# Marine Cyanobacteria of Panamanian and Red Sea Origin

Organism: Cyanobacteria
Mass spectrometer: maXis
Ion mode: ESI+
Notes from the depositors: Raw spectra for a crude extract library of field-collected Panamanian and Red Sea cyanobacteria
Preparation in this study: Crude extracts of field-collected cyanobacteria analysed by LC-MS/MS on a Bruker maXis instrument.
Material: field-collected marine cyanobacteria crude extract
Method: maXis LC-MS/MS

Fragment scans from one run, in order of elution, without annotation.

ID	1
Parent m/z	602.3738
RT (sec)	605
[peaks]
[95.083,8]
[150.126,8]
[173.135,11]
[174.073,9]
[196.132,9]
[246.147,17]
[248.135,9]
[256.133,9]
[274.142,23]
[370.200,9]
[431.239,12]
[466.408,9]
[482.319,8]
[539.375,9]
[599.384,16]
[600.251,10]
[600.413,13]
[602.368,100]
$$$$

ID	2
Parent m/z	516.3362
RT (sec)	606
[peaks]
[149.060,4]
[175.114,9]
[202.121,11]
[203.116,4]
[221.118,5]
[239.236,16]
[248.132,8]
[257.249,9]
[266.139,6]
[303.164,4]
[330.135,3]
[344.182,10]
[345.184,5]
[373.241,4]
[404.191,6]
[456.305,3]
[514.195,3]
[516.331,100]
$$$$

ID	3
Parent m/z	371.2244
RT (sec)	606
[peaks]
[105.070,58]
[110.062,37]
[123.119,47]
[132.091,47]
[161.041,41]
[174.898,46]
[175.150,31]
[214.071,56]
[280.117,46]
[342.127,33]
[354.120,46]
[368.127,38]
[369.136,57]
[369.221,100]
[369.288,81]
$$$$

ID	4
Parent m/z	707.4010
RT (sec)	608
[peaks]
[149.017,14]
[185.151,14]
[219.209,10]
[305.103,9]
[337.188,9]
[358.309,17]
[365.301,34]
[366.307,8]
[371.215,9]
[380.292,26]
[381.296,12]
[383.321,9]
[452.265,10]
[563.405,8]
[704.430,11]
[705.387,14]
[705.474,12]
[707.392,100]
$$$$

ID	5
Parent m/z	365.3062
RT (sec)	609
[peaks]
[97.097,5]
[109.097,6]
[111.118,6]
[117.069,4]
[125.035,5]
[135.118,4]
[145.100,6]
[147.116,7]
[163.147,7]
[245.225,7]
[248.234,5]
[251.097,11]
[259.287,5]
[276.144,6]
[292.997,5]
[349.350,5]
[363.271,35]
[365.302,100]
$$$$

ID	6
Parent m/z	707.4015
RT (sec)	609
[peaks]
[184.074,8]
[185.154,6]
[187.112,8]
[337.178,7]
[351.277,7]
[353.291,7]
[358.310,8]
[365.305,34]
[366.305,12]
[371.225,6]
[380.287,9]
[381.293,7]
[393.206,8]
[452.263,7]
[705.367,16]
[705.441,12]
[705.464,7]
[707.393,100]
$$$$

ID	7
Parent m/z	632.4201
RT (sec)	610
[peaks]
[234.154,17]
[251.095,28]
[262.256,24]
[313.210,15]
[329.135,17]
[351.106,19]
[403.208,15]
[460.261,36]
[463.231,26]
[464.240,20]
[520.296,27]
[552.434,14]
[572.389,34]
[573.402,14]
[575.354,27]
[629.422,27]
[630.385,29]
[632.415,100]
$$$$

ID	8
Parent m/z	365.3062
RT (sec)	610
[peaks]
[105.069,5]
[111.080,5]
[123.119,5]
[135.120,4]
[149.131,4]
[179.181,10]
[203.180,6]
[205.105,5]
[228.098,5]
[279.134,4]
[311.216,5]
[313.286,6]
[314.135,5]
[331.336,6]
[349.318,5]
[363.275,23]
[363.356,5]
[365.302,100]
$$$$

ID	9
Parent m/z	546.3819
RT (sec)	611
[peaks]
[161.062,20]
[179.070,40]
[189.055,21]
[190.061,19]
[225.076,100]
[226.080,26]
[243.087,41]
[265.068,27]
[272.117,19]
[322.123,20]
[325.082,19]
[355.211,25]
[377.191,23]
[437.211,41]
[438.214,18]
[489.320,31]
[543.383,19]
[546.378,59]
$$$$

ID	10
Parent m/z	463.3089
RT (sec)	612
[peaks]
[170.056,4]
[175.061,3]
[209.071,5]
[225.080,3]
[226.117,4]
[241.209,4]
[285.136,3]
[365.298,4]
[421.253,7]
[423.255,3]
[425.291,5]
[432.276,3]
[447.198,3]
[448.129,3]
[460.334,7]
[461.158,4]
[461.247,3]
[463.305,100]
$$$$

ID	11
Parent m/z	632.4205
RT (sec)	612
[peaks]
[189.087,17]
[233.083,20]
[251.092,46]
[252.100,18]
[271.147,17]
[331.214,25]
[403.211,24]
[460.265,24]
[463.233,52]
[515.329,26]
[520.285,27]
[552.427,20]
[572.393,17]
[575.361,22]
[629.421,45]
[630.384,24]
[630.425,41]
[632.416,100]
$$$$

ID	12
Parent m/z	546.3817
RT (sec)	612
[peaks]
[179.071,23]
[186.050,19]
[189.057,74]
[207.064,38]
[217.126,20]
[225.075,78]
[226.077,26]
[243.087,35]
[267.085,20]
[325.193,20]
[355.214,30]
[377.197,100]
[437.212,28]
[437.259,17]
[489.319,29]
[490.334,44]
[528.245,21]
[543.362,23]
$$$$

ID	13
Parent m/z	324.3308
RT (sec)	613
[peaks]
[95.083,2]
[100.077,6]
[114.093,3]
[121.101,3]
[151.145,2]
[156.138,7]
[163.148,2]
[170.156,6]
[184.168,7]
[198.180,2]
[202.122,3]
[212.201,4]
[219.209,3]
[265.248,4]
[304.703,3]
[308.111,3]
[324.328,100]
$$$$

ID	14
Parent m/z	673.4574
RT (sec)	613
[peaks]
[147.112,4]
[174.136,4]
[177.072,3]
[244.208,4]
[269.130,3]
[275.114,3]
[289.217,4]
[332.184,4]
[430.292,4]
[467.290,4]
[499.285,3]
[669.491,3]
[670.377,4]
[670.458,5]
[670.963,4]
[671.305,3]
[671.429,9]
[673.451,100]
$$$$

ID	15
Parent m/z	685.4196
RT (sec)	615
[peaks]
[173.067,8]
[175.106,12]
[187.111,100]
[188.117,19]
[199.108,11]
[227.148,15]
[231.093,9]
[244.168,9]
[249.146,8]
[269.193,17]
[291.189,8]
[339.289,20]
[359.314,8]
[371.221,28]
[389.228,11]
[463.295,11]
[682.548,13]
[683.334,10]
$$$$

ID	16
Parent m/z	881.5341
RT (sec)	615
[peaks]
[114.102,5]
[381.279,5]
[411.196,9]
[425.394,4]
[483.362,4]
[486.410,5]
[495.322,8]
[504.234,5]
[516.331,10]
[533.258,9]
[595.349,12]
[611.205,6]
[697.382,7]
[779.452,6]
[780.466,6]
[850.505,5]
[851.602,6]
[881.524,100]
$$$$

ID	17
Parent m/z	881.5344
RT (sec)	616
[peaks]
[121.108,33]
[157.045,33]
[287.188,26]
[309.169,67]
[367.217,28]
[411.194,42]
[431.278,26]
[453.335,26]
[454.359,27]
[516.327,42]
[521.337,31]
[533.251,48]
[537.322,28]
[595.345,100]
[596.351,34]
[697.386,48]
[779.455,46]
[780.451,46]
$$$$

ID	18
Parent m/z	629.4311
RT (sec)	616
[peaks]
[145.064,100]
[211.087,58]
[216.144,63]
[234.146,88]
[251.097,94]
[253.105,71]
[301.000,63]
[343.279,68]
[365.303,59]
[438.292,65]
[460.271,78]
[464.315,60]
[471.303,77]
[520.294,91]
[573.385,59]
[587.350,71]
[613.410,75]
[627.336,61]
$$$$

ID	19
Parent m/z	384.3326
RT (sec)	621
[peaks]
[105.071,100]
[111.116,17]
[122.097,19]
[148.074,18]
[148.995,17]
[156.031,18]
[189.163,20]
[216.093,18]
[217.167,18]
[254.204,18]
[288.236,18]
[313.201,21]
[327.809,18]
[341.178,40]
[382.116,26]
[382.230,18]
[382.289,27]
[382.330,20]
$$$$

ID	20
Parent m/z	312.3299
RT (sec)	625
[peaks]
[242.250,12]
[246.142,8]
[267.179,7]
[271.256,5]
[272.113,6]
[290.293,7]
[310.318,15]
[312.326,100]
$$$$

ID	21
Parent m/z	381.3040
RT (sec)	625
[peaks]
[45.996,13]
[105.070,100]
[109.101,13]
[122.097,41]
[130.065,17]
[144.081,13]
[148.071,16]
[161.132,12]
[211.053,13]
[262.918,13]
[269.189,15]
[284.298,16]
[318.776,13]
[338.340,21]
[363.297,15]
[378.289,21]
[379.183,18]
[379.299,48]
$$$$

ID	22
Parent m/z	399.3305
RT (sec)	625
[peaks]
[107.087,8]
[112.130,7]
[133.103,6]
[159.089,7]
[183.119,7]
[189.071,6]
[197.131,6]
[255.200,8]
[288.237,6]
[371.295,7]
[379.307,6]
[380.245,5]
[381.328,10]
[383.328,5]
[384.342,6]
[397.252,14]
[397.340,10]
[399.327,100]
$$$$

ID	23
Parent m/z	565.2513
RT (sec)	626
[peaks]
[284.295,13]
[420.236,10]
[421.236,7]
[463.176,8]
[477.204,8]
[478.195,8]
[488.220,9]
[493.261,8]
[503.244,31]
[504.237,15]
[521.253,15]
[522.256,9]
[537.249,8]
[546.482,7]
[562.357,7]
[563.351,11]
[563.407,8]
[565.243,100]
$$$$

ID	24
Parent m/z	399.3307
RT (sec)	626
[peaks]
[107.086,8]
[135.025,6]
[144.080,13]
[145.099,5]
[147.119,6]
[159.118,7]
[173.134,6]
[175.111,10]
[231.214,6]
[237.186,7]
[241.199,5]
[262.109,6]
[380.307,5]
[381.318,9]
[382.308,7]
[397.257,12]
[397.327,9]
[399.326,100]
$$$$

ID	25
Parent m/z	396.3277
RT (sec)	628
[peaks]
[52.982,35]
[119.083,35]
[142.076,44]
[144.084,94]
[159.116,49]
[171.116,38]
[187.059,59]
[205.194,37]
[211.154,40]
[245.135,37]
[266.127,36]
[283.031,52]
[375.291,44]
[376.310,43]
[381.319,40]
[393.322,37]
[394.156,42]
[396.324,100]
$$$$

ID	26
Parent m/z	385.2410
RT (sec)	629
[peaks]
[105.069,31]
[106.072,7]
[122.094,10]
[149.128,5]
[159.118,9]
[187.138,6]
[245.235,6]
[284.293,30]
[285.299,11]
[288.141,5]
[289.305,6]
[364.297,5]
[366.235,8]
[382.309,8]
[383.158,6]
[383.243,9]
[383.322,6]
[385.236,100]
$$$$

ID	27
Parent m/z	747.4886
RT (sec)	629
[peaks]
[158.105,6]
[235.098,6]
[287.139,8]
[346.315,7]
[353.233,5]
[385.233,100]
[386.236,23]
[387.237,8]
[387.269,8]
[391.258,7]
[396.319,7]
[413.272,10]
[414.275,5]
[531.298,6]
[633.361,6]
[744.489,7]
[745.444,6]
[747.482,13]
$$$$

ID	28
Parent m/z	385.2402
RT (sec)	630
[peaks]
[103.053,4]
[105.069,8]
[106.073,5]
[117.069,7]
[161.044,6]
[207.141,3]
[215.182,4]
[241.099,5]
[284.295,23]
[285.301,3]
[287.129,5]
[288.126,5]
[372.124,4]
[382.325,5]
[383.150,5]
[383.242,4]
[383.323,7]
[385.236,100]
$$$$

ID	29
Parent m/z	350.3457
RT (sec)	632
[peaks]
[156.136,18]
[165.122,6]
[189.127,9]
[198.182,6]
[212.207,7]
[224.197,6]
[225.203,8]
[226.221,8]
[245.227,8]
[306.282,6]
[307.277,16]
[350.342,100]
$$$$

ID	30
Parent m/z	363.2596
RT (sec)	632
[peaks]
[98.954,5]
[99.123,4]
[121.027,4]
[137.139,5]
[148.995,4]
[149.023,100]
[149.131,4]
[150.027,7]
[154.085,5]
[157.102,4]
[167.035,12]
[225.169,4]
[247.130,7]
[248.134,7]
[265.143,12]
[306.275,5]
[361.237,5]
[363.265,12]
$$$$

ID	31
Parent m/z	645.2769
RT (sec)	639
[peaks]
[73.906,7]
[223.149,6]
[281.142,9]
[343.158,8]
[360.138,9]
[364.173,7]
[472.264,7]
[521.188,8]
[533.292,8]
[538.219,7]
[545.250,6]
[584.392,9]
[585.241,17]
[586.247,12]
[628.410,7]
[643.372,8]
[643.433,10]
[645.270,100]
$$$$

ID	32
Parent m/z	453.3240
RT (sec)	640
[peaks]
[121.108,7]
[139.034,11]
[144.139,7]
[147.119,7]
[201.097,7]
[215.085,8]
[377.023,7]
[401.230,7]
[411.275,17]
[413.287,12]
[414.286,8]
[415.303,9]
[450.291,14]
[450.400,20]
[451.227,11]
[451.300,16]
[451.407,10]
[453.318,100]
$$$$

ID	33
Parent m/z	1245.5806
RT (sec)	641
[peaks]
[379.332,2]
[502.311,2]
[545.255,2]
[605.275,17]
[605.381,3]
[606.276,7]
[607.282,3]
[623.000,3]
[623.286,100]
[624.288,66]
[625.290,9]
[626.296,4]
[627.308,3]
[635.370,4]
[645.259,8]
[646.270,3]
$$$$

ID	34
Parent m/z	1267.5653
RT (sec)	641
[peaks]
[585.255,4]
[605.273,5]
[614.239,3]
[623.286,23]
[624.290,11]
[625.309,4]
[643.617,3]
[644.154,2]
[644.414,9]
[645.269,100]
[645.408,5]
[646.272,34]
[647.271,23]
[648.280,4]
[650.414,3]
[651.412,3]
[730.478,3]
[1267.551,12]
$$$$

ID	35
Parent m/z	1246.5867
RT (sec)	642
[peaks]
[545.249,2]
[546.258,4]
[563.262,2]
[605.273,15]
[606.279,8]
[623.286,100]
[624.288,48]
[625.291,12]
[626.294,3]
[629.398,2]
[645.274,5]
[646.264,6]
$$$$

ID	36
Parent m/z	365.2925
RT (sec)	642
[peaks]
[107.083,3]
[118.072,4]
[119.083,6]
[121.026,6]
[145.103,5]
[149.024,100]
[150.027,9]
[159.125,4]
[163.143,2]
[167.033,6]
[195.003,3]
[205.200,4]
[235.135,4]
[247.131,3]
[248.138,3]
[291.111,3]
[363.268,8]
[365.288,19]
$$$$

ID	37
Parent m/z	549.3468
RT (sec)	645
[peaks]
[133.065,8]
[179.070,10]
[180.076,11]
[185.081,17]
[189.054,8]
[197.080,10]
[198.084,6]
[205.086,7]
[207.065,12]
[222.113,7]
[225.075,24]
[251.090,7]
[377.191,17]
[437.214,11]
[490.322,9]
[534.434,10]
[547.449,8]
[549.341,100]
$$$$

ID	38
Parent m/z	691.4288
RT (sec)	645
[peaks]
[107.083,67]
[161.097,46]
[187.114,46]
[236.115,45]
[247.248,37]
[277.222,41]
[309.143,29]
[311.289,30]
[354.302,30]
[360.324,26]
[385.243,54]
[424.242,39]
[673.421,26]
[676.446,26]
[687.417,54]
[688.430,48]
[689.432,48]
[689.518,100]
$$$$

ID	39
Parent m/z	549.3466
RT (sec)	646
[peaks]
[133.063,6]
[151.078,5]
[161.059,26]
[162.061,7]
[179.072,13]
[185.083,5]
[197.083,8]
[207.066,14]
[225.074,25]
[311.107,5]
[321.133,4]
[377.191,8]
[378.198,5]
[433.251,5]
[437.215,12]
[440.230,6]
[489.325,7]
[549.340,100]
$$$$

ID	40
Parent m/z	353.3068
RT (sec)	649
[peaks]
[109.099,14]
[111.115,6]
[131.085,6]
[139.147,9]
[165.091,8]
[213.164,8]
[239.112,6]
[240.067,9]
[331.305,10]
[351.186,15]
[353.304,100]
$$$$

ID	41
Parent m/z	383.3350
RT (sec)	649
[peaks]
[97.098,9]
[133.096,10]
[145.102,12]
[157.102,15]
[159.118,14]
[171.114,12]
[197.134,16]
[199.148,23]
[211.147,23]
[213.160,9]
[229.120,8]
[253.191,11]
[306.295,8]
[363.315,10]
[365.323,36]
[366.324,19]
[381.323,26]
[383.333,100]
$$$$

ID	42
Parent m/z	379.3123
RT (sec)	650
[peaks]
[123.115,18]
[128.078,30]
[135.117,19]
[142.078,30]
[149.023,18]
[157.099,60]
[159.115,31]
[171.114,33]
[173.101,27]
[191.181,30]
[212.065,32]
[231.214,24]
[253.198,21]
[259.245,24]
[265.138,29]
[377.177,21]
[377.295,69]
[377.306,100]
$$$$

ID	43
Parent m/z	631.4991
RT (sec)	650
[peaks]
[161.100,48]
[181.083,43]
[205.088,94]
[223.099,52]
[233.081,46]
[251.094,50]
[262.143,40]
[269.099,100]
[381.221,45]
[403.198,42]
[463.225,50]
[553.371,49]
[571.390,45]
[572.398,53]
[575.361,49]
[615.409,42]
[628.418,40]
[629.406,86]
$$$$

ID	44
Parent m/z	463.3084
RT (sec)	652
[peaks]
[107.096,5]
[139.039,7]
[154.082,4]
[177.093,4]
[201.088,3]
[346.319,6]
[361.326,13]
[421.246,7]
[421.302,8]
[423.266,13]
[425.287,4]
[447.330,4]
[460.399,4]
[461.202,4]
[461.276,4]
[461.334,11]
[461.364,11]
[463.305,100]
$$$$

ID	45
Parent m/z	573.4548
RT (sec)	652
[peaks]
[189.132,7]
[219.170,8]
[231.126,5]
[252.092,7]
[265.115,6]
[405.264,7]
[460.267,5]
[463.234,7]
[514.311,5]
[515.340,8]
[526.482,7]
[570.364,6]
[570.480,4]
[570.525,4]
[571.315,5]
[571.381,5]
[571.462,5]
[573.448,100]
$$$$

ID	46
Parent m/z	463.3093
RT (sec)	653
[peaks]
[105.070,5]
[121.101,5]
[123.111,6]
[147.079,4]
[149.019,4]
[183.117,4]
[259.118,4]
[266.199,4]
[297.752,4]
[351.179,5]
[364.715,5]
[379.791,4]
[405.249,4]
[423.261,15]
[424.270,5]
[425.287,10]
[461.288,8]
[463.305,100]
$$$$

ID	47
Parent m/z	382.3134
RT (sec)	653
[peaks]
[105.069,5]
[119.081,4]
[130.074,5]
[163.150,4]
[185.127,4]
[199.105,4]
[225.080,4]
[237.084,4]
[252.192,6]
[365.320,6]
[367.338,4]
[379.300,4]
[380.307,15]
[382.310,100]
$$$$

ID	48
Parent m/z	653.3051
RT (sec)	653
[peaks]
[159.084,8]
[465.233,13]
[503.253,9]
[535.275,13]
[537.254,9]
[550.256,10]
[551.272,9]
[561.247,9]
[566.288,11]
[575.261,13]
[580.260,9]
[610.341,10]
[635.287,14]
[650.422,17]
[651.215,10]
[651.397,9]
[651.437,15]
[653.301,100]
$$$$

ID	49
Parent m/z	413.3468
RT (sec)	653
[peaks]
[109.104,5]
[119.086,5]
[165.167,6]
[176.150,5]
[189.164,6]
[253.192,5]
[270.198,8]
[271.205,9]
[273.251,6]
[315.204,5]
[334.752,5]
[341.216,6]
[363.307,5]
[395.335,14]
[410.344,6]
[411.278,8]
[411.314,13]
[413.342,100]
$$$$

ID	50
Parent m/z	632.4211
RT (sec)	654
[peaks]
[147.079,13]
[189.094,13]
[205.089,11]
[209.081,14]
[234.079,12]
[244.131,19]
[251.093,20]
[262.144,12]
[290.142,12]
[305.176,12]
[308.154,13]
[460.266,16]
[516.338,11]
[517.342,11]
[572.392,15]
[629.467,13]
[630.406,23]
[632.415,100]
$$$$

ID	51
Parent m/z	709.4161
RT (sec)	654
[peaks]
[175.133,7]
[269.137,6]
[320.210,6]
[321.181,4]
[341.222,5]
[347.166,5]
[355.308,7]
[421.251,6]
[463.308,4]
[509.173,6]
[556.389,7]
[677.470,6]
[679.276,4]
[695.439,4]
[706.387,6]
[706.459,12]
[707.388,8]
[709.408,100]
$$$$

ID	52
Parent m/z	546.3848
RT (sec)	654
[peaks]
[146.115,16]
[161.061,34]
[167.071,28]
[179.070,19]
[183.062,19]
[185.084,30]
[189.060,17]
[197.085,14]
[207.066,36]
[225.077,37]
[281.136,19]
[355.212,17]
[357.226,16]
[434.256,18]
[489.313,29]
[543.395,25]
[544.365,21]
[546.382,100]
$$$$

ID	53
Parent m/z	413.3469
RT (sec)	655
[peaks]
[105.068,6]
[107.050,4]
[107.089,5]
[109.101,7]
[119.082,5]
[121.102,6]
[125.135,5]
[133.103,6]
[135.117,13]
[147.119,5]
[149.134,5]
[159.115,6]
[175.111,5]
[177.123,4]
[189.162,4]
[203.175,5]
[411.272,6]
[413.343,100]
$$$$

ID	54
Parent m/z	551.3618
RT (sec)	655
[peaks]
[139.073,6]
[146.116,6]
[161.061,8]
[167.069,10]
[179.072,10]
[185.082,6]
[225.076,12]
[266.140,8]
[271.213,6]
[308.142,8]
[377.196,8]
[379.203,5]
[439.233,7]
[491.334,6]
[548.384,6]
[549.340,93]
[549.413,10]
[551.356,100]
$$$$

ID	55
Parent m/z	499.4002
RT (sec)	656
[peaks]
[122.108,5]
[399.254,4]
[459.275,3]
[461.279,8]
[479.242,4]
[496.322,4]
[496.481,4]
[497.200,6]
[497.286,7]
[497.336,5]
[499.396,100]
$$$$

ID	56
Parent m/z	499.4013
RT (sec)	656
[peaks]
[123.115,6]
[185.119,4]
[215.044,7]
[261.176,8]
[399.255,4]
[401.338,5]
[403.306,8]
[459.261,7]
[461.292,5]
[464.819,5]
[479.397,5]
[480.339,4]
[481.355,7]
[484.336,4]
[496.298,6]
[497.331,7]
[497.417,4]
[499.398,100]
$$$$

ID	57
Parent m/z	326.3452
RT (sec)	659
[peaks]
[102.091,3]
[116.107,3]
[158.151,4]
[256.262,18]
[257.267,2]
[285.272,3]
[286.272,4]
[289.291,3]
[326.342,100]
$$$$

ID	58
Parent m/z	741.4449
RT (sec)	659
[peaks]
[181.050,9]
[187.112,100]
[188.115,16]
[199.113,11]
[201.091,8]
[253.075,10]
[260.258,8]
[269.189,27]
[445.260,11]
[459.161,8]
[474.345,7]
[551.431,8]
[591.324,7]
[713.501,11]
[737.436,8]
[739.309,9]
[739.597,9]
[741.436,68]
$$$$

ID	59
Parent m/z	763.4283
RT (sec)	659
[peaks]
[184.079,5]
[201.087,5]
[296.194,6]
[351.152,5]
[359.152,6]
[367.316,7]
[376.361,7]
[377.281,7]
[379.300,9]
[425.268,5]
[604.355,5]
[759.581,6]
[760.493,8]
[760.579,12]
[761.437,9]
[761.504,6]
[761.565,12]
[763.419,100]
$$$$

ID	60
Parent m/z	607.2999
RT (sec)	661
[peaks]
[161.097,6]
[197.105,5]
[264.269,9]
[278.282,8]
[311.301,7]
[323.238,6]
[459.242,6]
[460.225,10]
[461.235,8]
[505.227,6]
[547.273,31]
[548.274,21]
[549.265,7]
[588.580,6]
[590.579,14]
[604.423,9]
[605.405,12]
[607.292,100]
$$$$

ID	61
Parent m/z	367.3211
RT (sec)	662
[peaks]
[107.086,9]
[179.181,5]
[181.099,9]
[201.162,6]
[257.203,8]
[325.067,8]
[364.172,9]
[365.148,8]
[365.188,8]
[365.292,17]
[367.317,100]
$$$$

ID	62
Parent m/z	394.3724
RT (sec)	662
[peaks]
[93.068,5]
[95.083,7]
[107.084,10]
[109.102,11]
[149.028,7]
[149.132,13]
[159.112,7]
[163.156,7]
[181.123,9]
[211.059,10]
[279.133,7]
[300.163,7]
[343.344,9]
[359.362,8]
[373.300,6]
[391.306,5]
[392.308,26]
[394.368,100]
$$$$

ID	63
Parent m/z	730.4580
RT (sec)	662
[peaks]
[205.086,9]
[254.155,10]
[282.144,14]
[300.156,26]
[305.148,8]
[306.177,20]
[318.170,17]
[328.157,10]
[346.173,18]
[409.325,10]
[500.294,11]
[569.357,8]
[611.420,15]
[620.327,9]
[670.445,10]
[672.430,13]
[715.502,9]
[730.450,100]
$$$$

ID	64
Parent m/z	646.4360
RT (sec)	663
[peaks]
[234.150,15]
[241.111,11]
[280.156,13]
[280.201,12]
[292.149,14]
[302.138,18]
[320.146,17]
[326.345,27]
[414.260,12]
[422.180,13]
[472.270,36]
[474.280,21]
[535.311,13]
[584.390,29]
[585.397,14]
[586.407,21]
[644.410,80]
[646.429,100]
$$$$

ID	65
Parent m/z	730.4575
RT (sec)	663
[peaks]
[260.161,14]
[300.158,29]
[301.170,11]
[306.166,15]
[318.175,11]
[320.155,10]
[324.178,11]
[328.157,21]
[343.299,11]
[346.168,21]
[405.316,10]
[408.323,11]
[409.319,10]
[554.358,12]
[558.307,13]
[670.427,20]
[728.480,15]
[730.453,100]
$$$$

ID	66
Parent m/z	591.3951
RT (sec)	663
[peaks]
[195.133,6]
[207.111,5]
[224.973,7]
[235.181,8]
[278.167,11]
[285.160,6]
[350.290,7]
[353.159,10]
[353.246,6]
[366.162,9]
[479.270,11]
[571.381,5]
[575.455,5]
[588.412,13]
[589.297,6]
[589.360,11]
[589.423,16]
[591.387,100]
$$$$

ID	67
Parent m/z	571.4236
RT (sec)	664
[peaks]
[97.099,9]
[133.063,8]
[146.120,8]
[161.059,14]
[163.076,18]
[181.050,23]
[191.077,10]
[207.064,15]
[253.071,28]
[309.132,24]
[327.151,21]
[397.756,9]
[440.274,11]
[568.359,14]
[568.411,15]
[569.367,14]
[569.413,10]
[571.419,100]
$$$$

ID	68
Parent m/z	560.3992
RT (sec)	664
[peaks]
[133.065,10]
[151.074,34]
[179.070,31]
[197.079,43]
[232.141,8]
[258.113,9]
[279.081,11]
[325.275,8]
[331.187,12]
[359.205,8]
[369.228,9]
[391.210,11]
[448.269,14]
[452.223,9]
[452.368,8]
[503.332,9]
[558.381,26]
[560.391,100]
$$$$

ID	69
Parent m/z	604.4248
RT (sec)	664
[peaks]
[225.063,12]
[250.256,11]
[264.271,13]
[301.266,14]
[379.685,11]
[447.206,17]
[460.224,15]
[461.230,15]
[473.233,19]
[504.360,13]
[515.262,12]
[533.260,12]
[547.271,100]
[548.271,32]
[588.570,13]
[601.401,14]
[601.464,29]
[602.473,20]
$$$$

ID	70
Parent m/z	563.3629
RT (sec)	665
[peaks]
[133.065,8]
[151.075,19]
[179.071,31]
[180.073,6]
[181.123,4]
[197.082,36]
[198.086,7]
[236.131,4]
[279.086,6]
[280.085,5]
[391.209,11]
[448.265,8]
[449.274,6]
[451.229,11]
[503.339,7]
[560.391,28]
[561.398,23]
[563.355,100]
$$$$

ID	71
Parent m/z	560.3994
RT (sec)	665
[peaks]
[105.070,8]
[133.064,17]
[151.077,17]
[179.069,37]
[180.076,8]
[181.124,8]
[197.079,48]
[201.124,8]
[257.104,8]
[274.143,9]
[336.138,11]
[369.225,16]
[391.212,15]
[448.268,12]
[449.270,8]
[451.227,7]
[558.376,23]
[560.392,100]
$$$$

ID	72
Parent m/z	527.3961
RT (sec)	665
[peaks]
[96.901,6]
[146.117,4]
[183.062,8]
[311.293,4]
[342.278,5]
[349.171,6]
[367.311,5]
[427.294,6]
[455.189,5]
[479.346,5]
[487.306,4]
[508.200,5]
[509.247,6]
[524.498,9]
[525.290,18]
[525.336,7]
[525.380,13]
[527.392,100]
$$$$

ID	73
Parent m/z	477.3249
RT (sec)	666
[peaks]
[105.072,2]
[125.062,2]
[131.082,2]
[148.178,2]
[153.054,7]
[184.082,2]
[253.068,2]
[311.292,2]
[313.261,2]
[341.300,2]
[365.191,6]
[379.292,2]
[381.316,2]
[437.281,4]
[438.294,2]
[439.298,2]
[475.404,2]
[477.320,100]
$$$$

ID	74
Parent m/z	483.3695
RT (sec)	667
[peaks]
[161.102,8]
[163.152,7]
[179.071,10]
[197.086,9]
[373.241,8]
[386.342,7]
[387.270,8]
[388.346,9]
[424.333,9]
[439.291,14]
[441.318,8]
[480.326,9]
[480.460,7]
[481.263,16]
[481.357,17]
[481.409,12]
[481.454,12]
[483.368,100]
$$$$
